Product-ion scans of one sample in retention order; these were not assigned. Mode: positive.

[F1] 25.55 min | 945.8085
[945.8085,100.0] | [645.5414,19.4] | [661.5378,13.4] | [323.2556,5.3] | [339.2893,3.2]
[95.0861,2.4] | [341.3046,2.0] | [645.6373,1.1] | [97.1018,0.9] | [226.9523,0.8]
[92.1041,0.8] | [265.9630,0.8]

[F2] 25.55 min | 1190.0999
[308.2946,100.0] | [307.3105,50.4] | [589.5655,46.3] | [325.3213,43.6]

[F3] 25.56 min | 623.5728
[308.2943,100.0] | [324.2896,87.8] | [323.3060,50.3] | [264.2680,35.2] | [307.3103,32.6]
[325.3213,31.0] | [265.2719,29.3] | [341.3161,24.5] | [306.2782,21.7] | [605.5607,20.5]
[587.5496,7.4] | [305.2943,4.1] | [252.2683,4.1] | [324.3239,4.0]

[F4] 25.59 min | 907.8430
[308.2945,100.0] | [325.3209,42.5] | [307.3104,40.3] | [589.5662,28.6] | [91.0579,19.5]
[359.0278,18.7] | [239.0945,17.0] | [299.0613,15.1] | [167.0552,12.9] | [360.0279,10.4]
[225.0427,10.0] | [355.0697,8.9] | [285.0096,7.0] | [361.0252,6.6]

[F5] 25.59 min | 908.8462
[308.2917,100.0] | [309.2980,64.1] | [307.3106,54.7] | [325.3209,46.8] | [91.0580,44.9]
[590.5704,39.1] | [326.3245,31.9] | [359.0282,29.4] | [299.0609,23.5] | [167.0553,23.4]
[239.0945,22.6] | [361.0267,20.8] | [225.0428,18.9] | [360.0294,18.3]

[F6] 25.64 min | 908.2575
[308.2939,100.0] | [325.3208,43.1] | [307.3106,42.2] | [589.5662,24.5] | [309.2985,11.7]
[91.0580,11.0] | [359.0276,8.8] | [239.0946,8.7] | [167.0557,7.7] | [590.5713,7.2]
[299.0615,7.1] | [326.3245,6.3] | [355.0714,6.1] | [361.0264,5.4]

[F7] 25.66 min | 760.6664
[184.0731,100.0] | [226.9508,69.9] | [216.9226,49.7] | [384.3231,25.8] | [90.9772,22.2]
[158.9639,17.1] | [299.0617,16.6] | [86.0972,16.1] | [401.3533,14.4] | [91.0580,8.4]
[80.9485,7.0] | [352.8969,6.2] | [301.0584,5.7] | [629.0645,4.6]

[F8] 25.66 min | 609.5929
[310.3101,100.0] | [308.2945,93.6] | [325.3209,29.4] | [309.3261,27.6] | [307.3105,27.1]
[327.3366,24.6] | [591.5817,9.0]

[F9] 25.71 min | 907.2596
[308.2945,100.0] | [325.3209,41.6] | [307.3101,38.4] | [589.5662,29.7] | [226.9512,28.7]
[359.0280,19.2] | [91.0580,16.2] | [239.0946,14.0] | [167.0554,12.7] | [299.0616,11.9]
[360.0284,10.0] | [225.0423,9.7] | [355.0699,8.1] | [158.9641,7.8]

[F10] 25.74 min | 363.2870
[90.9772,100.0] | [363.2865,46.8] | [158.9640,45.2] | [226.9513,4.4]

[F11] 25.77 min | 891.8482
[308.2944,100.0] | [325.3209,38.4] | [307.3105,37.9] | [310.3099,36.5] | [327.3367,14.7]
[589.5668,14.3] | [309.3264,13.2] | [591.5814,12.0]

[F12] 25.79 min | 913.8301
[913.8293,100.0] | [629.5583,65.2] | [613.5639,26.1]

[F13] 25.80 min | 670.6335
[387.3445,100.0] | [105.0702,92.8] | [386.3408,71.6] | [106.0735,18.4] | [308.2954,8.2]
[262.9221,7.1] | [122.0962,6.7]

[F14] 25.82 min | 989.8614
[989.8607,100.0] | [705.5897,73.4] | [689.5950,19.2]

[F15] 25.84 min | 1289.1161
[1289.1161,100.0] | [705.5859,31.1] | [706.5941,25.0] | [988.8455,13.9] | [688.5789,11.3]
[687.5754,10.1] | [872.0598,3.0] | [158.9649,2.9] | [256.8896,2.7] | [489.3433,2.7]
[707.5872,2.6] | [92.1110,2.4] | [143.0974,2.3] | [88.1040,2.1]

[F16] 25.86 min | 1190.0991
[308.2945,100.0] | [589.5663,45.6] | [307.3106,45.5] | [325.3212,42.3]

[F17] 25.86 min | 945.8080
[945.8090,100.0] | [661.5333,16.2] | [645.5435,15.3] | [226.9512,6.1] | [339.2881,4.8]
[323.2557,3.5] | [381.3829,2.8] | [265.9613,2.5] | [483.3901,1.9] | [97.1020,1.7]
[92.1045,1.6] | [409.3784,1.6] | [83.8880,1.6] | [568.5388,1.6]

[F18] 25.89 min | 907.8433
[308.2946,100.0] | [307.3107,46.3] | [325.3212,42.3] | [589.5666,32.4] | [226.9512,4.2]

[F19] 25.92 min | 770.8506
[226.9513,100.0] | [158.9640,29.7] | [90.9772,20.5] | [362.9250,13.7] | [294.9387,5.9]

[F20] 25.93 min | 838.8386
[226.9514,100.0] | [158.9642,26.1] | [90.9773,19.3] | [362.9261,17.5] | [294.9394,5.9]
[430.9139,5.7]

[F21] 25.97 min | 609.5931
[310.3100,100.0] | [308.2944,94.3] | [309.3260,29.3] | [307.3103,27.0] | [327.3365,26.7]
[325.3210,25.7] | [591.5812,9.7]

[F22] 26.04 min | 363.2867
[90.9772,100.0] | [363.2868,48.0] | [158.9640,42.7] | [226.9512,4.3]

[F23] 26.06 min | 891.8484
[308.2944,100.0] | [307.3105,37.5] | [325.3209,37.0] | [589.5660,20.4] | [310.3100,7.7]

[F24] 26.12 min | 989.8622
[989.8601,100.0] | [705.5900,67.1] | [689.5952,29.6]

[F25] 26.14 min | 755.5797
[413.2657,100.0] | [365.3021,49.0] | [301.1413,15.3] | [308.2968,4.9] | [429.2960,4.9]
[422.6634,4.0]

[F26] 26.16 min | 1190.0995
[308.2945,100.0] | [307.3108,45.7] | [325.3210,42.5] | [589.5659,39.8]

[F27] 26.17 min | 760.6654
[184.0733,100.0] | [226.9512,72.9] | [216.9228,40.9] | [384.3273,25.0] | [158.9637,24.0]
[90.9772,20.7] | [352.8979,16.4] | [401.3513,14.7] | [299.0621,13.6] | [665.5943,7.0]
[86.0970,5.7] | [735.2424,5.5] | [167.0555,5.3] | [239.0939,5.1]

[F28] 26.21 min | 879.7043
[879.7045,100.0] | [611.4637,32.6] | [305.2078,29.2] | [116.9680,12.7] | [195.0360,12.5]
[851.8066,3.7] | [434.2356,3.5] | [657.5262,3.2] | [434.3615,2.8] | [407.2278,2.7]
[170.0176,2.6] | [131.9778,2.6]

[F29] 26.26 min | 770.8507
[226.9514,100.0] | [158.9640,32.4] | [90.9772,22.1] | [362.9261,11.8] | [184.0732,5.9]

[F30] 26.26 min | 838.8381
[226.9514,100.0] | [158.9639,24.1] | [90.9771,21.7] | [362.9245,20.0] | [430.9142,9.3]

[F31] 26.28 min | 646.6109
[646.6081,100.0] | [239.0000,19.6] | [306.9871,12.9] | [323.2551,2.7] | [396.0372,2.6]
[295.7071,2.6] | [200.9503,2.0] | [90.0474,1.9]

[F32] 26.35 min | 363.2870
[90.9772,100.0] | [363.2867,45.8] | [158.9640,42.5] | [226.9515,4.3]

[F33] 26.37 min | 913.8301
[913.8303,100.0] | [629.5587,72.3] | [613.5635,21.9]

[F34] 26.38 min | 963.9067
[381.3834,100.0] | [645.6293,79.4] | [100.1125,38.1] | [364.3570,24.0] | [662.5400,7.5]
[663.5441,6.7] | [117.1385,6.6]

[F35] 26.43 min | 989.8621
[989.8603,100.0] | [705.5895,54.9] | [689.5944,30.8] | [365.3037,5.1]

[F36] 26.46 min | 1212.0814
[1212.0814,100.0] | [629.5591,64.5] | [911.8159,23.1] | [611.5473,14.7] | [811.6129,3.2]
[94.1027,3.1] | [546.4449,3.1] | [258.0134,2.9] | [530.3633,2.7] | [344.1823,2.6]
[107.9606,2.6]

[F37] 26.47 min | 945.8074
[945.8094,100.0] | [645.5430,19.5] | [661.5331,10.4] | [226.9511,4.8] | [90.9774,3.1]
[158.9634,2.9] | [707.4821,2.9] | [92.1117,2.8] | [352.4269,2.7] | [265.9615,2.7]
[511.1367,2.5] | [407.3838,2.5] | [93.9225,2.1]

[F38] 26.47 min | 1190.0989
[308.2943,100.0] | [325.3201,41.5] | [589.5659,41.1] | [307.3111,38.5] | [405.9993,4.2]

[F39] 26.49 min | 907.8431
[308.2946,100.0] | [325.3210,45.0] | [307.3106,40.7] | [589.5669,30.3]

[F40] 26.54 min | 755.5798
[413.2655,100.0] | [365.3025,30.0] | [301.1418,16.1] | [308.2950,6.2] | [755.5792,5.7]

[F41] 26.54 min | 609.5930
[310.3101,100.0] | [308.2945,95.3] | [309.3262,28.1] | [327.3368,27.3] | [307.3105,26.6]
[325.3211,26.2] | [591.5817,9.8]

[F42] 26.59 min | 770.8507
[226.9512,100.0] | [158.9638,32.2] | [90.9772,23.9] | [362.9260,10.7]

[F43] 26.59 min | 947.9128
[381.3836,100.0] | [645.6276,50.3] | [100.1125,48.3] | [647.6423,40.6] | [383.4000,28.4]
[364.3561,23.9] | [117.1388,4.9] | [366.3693,4.4]

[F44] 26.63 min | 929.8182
[929.8196,100.0] | [629.5568,52.1] | [605.5110,10.8] | [323.2554,5.6]

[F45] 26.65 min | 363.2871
[90.9773,100.0] | [363.2867,53.3] | [158.9641,42.6] | [226.9513,4.2]

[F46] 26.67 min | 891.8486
[308.2945,100.0] | [307.3106,44.0] | [325.3209,35.5] | [310.3106,22.6] | [589.5678,17.1]
[591.5828,9.8] | [327.3373,9.2] | [309.3262,9.0]

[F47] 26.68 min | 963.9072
[381.3834,100.0] | [645.6292,80.3] | [100.1125,34.5] | [364.3562,24.6] | [663.5446,10.9]
[662.5413,7.0]

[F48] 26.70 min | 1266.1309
[384.3254,100.0] | [401.3525,63.0] | [665.5953,19.1] | [105.0705,13.2] | [355.2989,12.5]
[131.0854,11.3]

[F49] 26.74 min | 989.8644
[989.8601,100.0] | [705.5893,52.1] | [365.3023,33.5] | [689.5939,33.3] | [647.5586,25.6]

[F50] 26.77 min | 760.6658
[184.0731,100.0] | [226.9512,85.9] | [216.9227,51.6] | [158.9637,27.8] | [384.3250,26.3]
[90.9773,23.0] | [401.3531,18.2] | [352.8982,8.6] | [299.0608,7.9] | [80.9488,7.1]
[131.0856,4.6] | [239.0951,4.6] | [125.0004,4.5] | [91.0582,4.3]

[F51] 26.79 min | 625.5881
[308.2944,100.0] | [325.3208,40.7] | [307.3103,34.2] | [589.5659,18.2]

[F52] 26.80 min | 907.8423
[308.2945,100.0] | [307.3105,42.8] | [325.3210,41.8] | [589.5663,31.9]

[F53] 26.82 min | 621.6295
[338.3415,100.0] | [310.3099,90.1] | [309.3260,24.0] | [337.3568,23.3] | [355.3672,19.4]
[327.3363,15.1] | [100.1124,5.3]

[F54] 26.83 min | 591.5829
[310.3101,100.0] | [308.2950,94.1] | [325.3221,22.8] | [307.3101,22.6] | [309.3265,22.3]
[327.3358,19.0] | [89.0603,16.4] | [133.0857,8.8] | [591.5741,5.0] | [92.1114,4.4]

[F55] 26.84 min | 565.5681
[310.3102,100.0] | [282.2791,88.1] | [281.2948,24.8] | [309.3263,20.7] | [299.3053,16.1]
[327.3346,15.1] | [195.0360,4.5]

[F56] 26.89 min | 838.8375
[226.9513,100.0] | [158.9643,27.7] | [362.9266,19.3] | [90.9773,15.8] | [430.9136,8.3]

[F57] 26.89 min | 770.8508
[226.9512,100.0] | [158.9638,34.9] | [90.9770,22.2] | [362.9265,10.9]

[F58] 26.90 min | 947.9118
[381.3835,100.0] | [645.6265,46.0] | [100.1127,42.5] | [647.6477,31.2] | [383.4001,26.4]
[364.3575,20.4] | [117.1388,4.2]

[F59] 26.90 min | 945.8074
[945.8110,100.0] | [645.5438,15.7] | [661.5341,13.4] | [265.9621,5.3] | [226.9516,5.2]
[338.9522,3.3] | [901.4551,3.2] | [663.5768,2.9] | [623.7921,2.8] | [484.8801,2.7]
[730.2672,2.6] | [267.9127,2.5] | [175.1657,2.5] | [137.0438,2.5]

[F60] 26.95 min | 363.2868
[90.9772,100.0] | [363.2865,45.1] | [158.9640,42.0]

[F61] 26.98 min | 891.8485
[308.2946,100.0] | [325.3214,38.5] | [307.3105,37.0] | [310.3101,27.4] | [589.5672,16.4]
[309.3272,10.0] | [591.5837,9.5] | [327.3364,8.4]

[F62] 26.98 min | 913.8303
[913.8290,100.0] | [629.5579,66.0] | [613.5646,29.5]

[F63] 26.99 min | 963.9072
[381.3835,100.0] | [645.6281,80.6] | [100.1126,34.0] | [364.3578,24.0] | [663.5441,8.8]
[662.5394,7.8]

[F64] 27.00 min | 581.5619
[282.2789,100.0] | [308.2943,93.6] | [299.3051,33.5] | [325.3209,30.8] | [281.2951,28.3]
[307.3104,27.6] | [563.5499,10.5]

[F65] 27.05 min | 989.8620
[989.8609,100.0] | [705.5901,48.3] | [689.5958,36.4] | [365.3020,14.5] | [647.5591,11.3]
[92.1113,2.1]

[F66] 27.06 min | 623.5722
[308.2943,100.0] | [324.2895,77.2] | [323.3055,46.5] | [325.3210,31.9] | [307.3102,29.6]
[306.2787,21.9] | [341.3156,18.7] | [605.5594,18.4] | [311.3140,11.5] | [310.3110,11.5]
[305.2946,7.4] | [339.3438,5.8] | [587.5504,5.7]

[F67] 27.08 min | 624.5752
[308.2921,100.0] | [226.9512,75.4] | [216.9227,71.4] | [309.2987,66.0] | [325.2882,57.2]
[158.9640,45.2] | [90.9773,42.4] | [324.2901,38.1] | [325.3277,31.6] | [307.3108,30.4]
[326.3232,28.6] | [606.5656,21.9] | [323.3058,20.6] | [80.9485,20.1]

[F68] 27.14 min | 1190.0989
[308.2941,100.0] | [325.3218,45.9] | [307.3095,45.1] | [589.5667,40.8] | [530.7576,5.5]
[799.0853,5.5] | [440.8551,5.3] | [422.1243,5.3] | [377.7555,5.3] | [531.6773,5.0]

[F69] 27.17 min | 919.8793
[308.2946,100.0] | [307.3109,41.2] | [325.3205,37.3] | [589.5659,21.5] | [338.3411,6.6]

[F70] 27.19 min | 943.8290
[943.8322,100.0] | [605.5118,19.4] | [643.5626,15.7] | [323.2549,14.4] | [630.5680,5.0]
[631.5646,4.8] | [226.9508,1.7] | [90.9773,1.4] | [121.1155,1.3] | [324.6625,1.2]
[263.0154,1.2] | [209.9564,1.1]

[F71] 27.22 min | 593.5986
[310.3101,100.0] | [309.3263,26.9] | [327.3372,16.2]

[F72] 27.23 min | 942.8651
[942.8660,100.0] | [630.5624,52.2] | [629.5627,28.5] | [800.2650,3.9] | [794.1998,3.8]
[90.9776,3.5] | [402.3161,3.5] | [940.0272,3.4] | [333.7427,3.4] | [654.7036,3.3]
[369.0983,3.1] | [462.6714,3.1]

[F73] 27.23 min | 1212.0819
[1212.0818,100.0] | [629.5586,61.8] | [611.5492,17.8] | [911.8125,9.8] | [899.5082,5.3]
[627.4874,4.6] | [234.9566,4.5] | [300.1994,4.4] | [142.0797,4.2] | [78.0706,3.8]

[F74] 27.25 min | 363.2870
[90.9773,100.0] | [363.2867,53.0] | [158.9641,47.9] | [226.9510,5.1]

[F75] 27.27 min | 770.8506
[226.9514,100.0] | [158.9641,29.7] | [90.9772,18.1] | [362.9253,9.0]

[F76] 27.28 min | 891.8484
[308.2945,100.0] | [307.3107,44.0] | [325.3215,39.1] | [310.3101,30.4] | [589.5666,19.3]
[591.5838,11.7] | [327.3374,11.7] | [309.3266,11.2]

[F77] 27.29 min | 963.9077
[381.3838,100.0] | [645.6293,77.7] | [100.1126,31.3] | [364.3566,21.4] | [662.5408,8.3]
[663.5444,6.1] | [117.1386,5.0]

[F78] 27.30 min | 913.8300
[913.8296,100.0] | [629.5582,56.1] | [613.5638,32.3]

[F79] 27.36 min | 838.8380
[226.9512,100.0] | [158.9638,27.1] | [362.9258,23.5] | [90.9772,15.2] | [430.9149,7.1]

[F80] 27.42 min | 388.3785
[116.9682,100.0] | [89.0603,91.9] | [195.0361,74.7] | [133.0858,69.1] | [152.9886,10.8]
[177.1127,9.2] | [134.9784,5.6] | [325.3174,5.5] | [300.7561,5.3] | [115.1411,4.1]

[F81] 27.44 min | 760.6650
[184.0732,100.0] | [226.9512,93.5] | [216.9223,65.0] | [384.3259,42.4] | [90.9775,29.1]
[401.3530,27.6] | [158.9641,25.4] | [352.8967,18.7] | [80.9485,8.1] | [299.0625,7.4]
[181.9414,6.1] | [86.0970,5.8] | [300.0655,4.8] | [420.8827,4.6]

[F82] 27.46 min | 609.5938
[310.3098,100.0] | [308.2943,99.1] | [309.3263,31.2] | [325.3209,30.7] | [327.3365,28.4]
[307.3103,28.4] | [591.5816,10.9]

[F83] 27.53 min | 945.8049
[945.8146,100.0] | [645.5451,17.3] | [661.5366,10.8] | [265.9619,6.4] | [226.9511,5.3]
[629.5526,4.5] | [323.2556,4.2] | [90.9770,3.1] | [404.1897,3.0] | [601.4968,2.9]
[617.5011,2.8] | [158.9636,2.8]

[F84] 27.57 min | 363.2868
[90.9773,100.0] | [363.2868,48.8] | [158.9640,40.6] | [226.9513,4.0]

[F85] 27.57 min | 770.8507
[226.9513,100.0] | [158.9642,28.2] | [90.9772,22.4] | [362.9260,12.5]

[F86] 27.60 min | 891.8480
[308.2944,100.0] | [325.3210,39.5] | [307.3103,37.7] | [310.3099,31.5] | [589.5679,18.2]
[327.3369,12.9] | [309.3258,12.3] | [591.5858,8.4]

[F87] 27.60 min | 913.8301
[913.8295,100.0] | [629.5582,57.2] | [613.5639,32.2] | [811.6365,3.8]

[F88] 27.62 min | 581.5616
[282.2787,100.0] | [308.2946,97.9] | [325.3207,31.7] | [307.3101,28.8] | [299.3053,27.2]
[281.2949,26.9] | [563.5504,12.0]

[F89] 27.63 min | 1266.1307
[384.3255,100.0] | [401.3521,70.5] | [665.5931,28.0] | [92.1035,9.5] | [355.2980,8.8]
[131.0854,8.7] | [105.0702,5.4] | [117.0693,5.3] | [1044.5594,5.1] | [143.0855,5.0]
[158.9624,4.5]

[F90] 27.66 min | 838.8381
[226.9514,100.0] | [158.9640,24.0] | [362.9264,19.4] | [90.9774,17.7] | [430.9130,6.3]

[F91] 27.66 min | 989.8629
[989.8602,100.0] | [705.5900,57.4] | [689.5934,39.2]

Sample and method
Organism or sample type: Homo sapiens
MS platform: Exactive (Thermo Scientific)
Material: hepatoma cells
Treatment: palmitate
Extract: chloroform/methanol
Strain: HepG2
Title: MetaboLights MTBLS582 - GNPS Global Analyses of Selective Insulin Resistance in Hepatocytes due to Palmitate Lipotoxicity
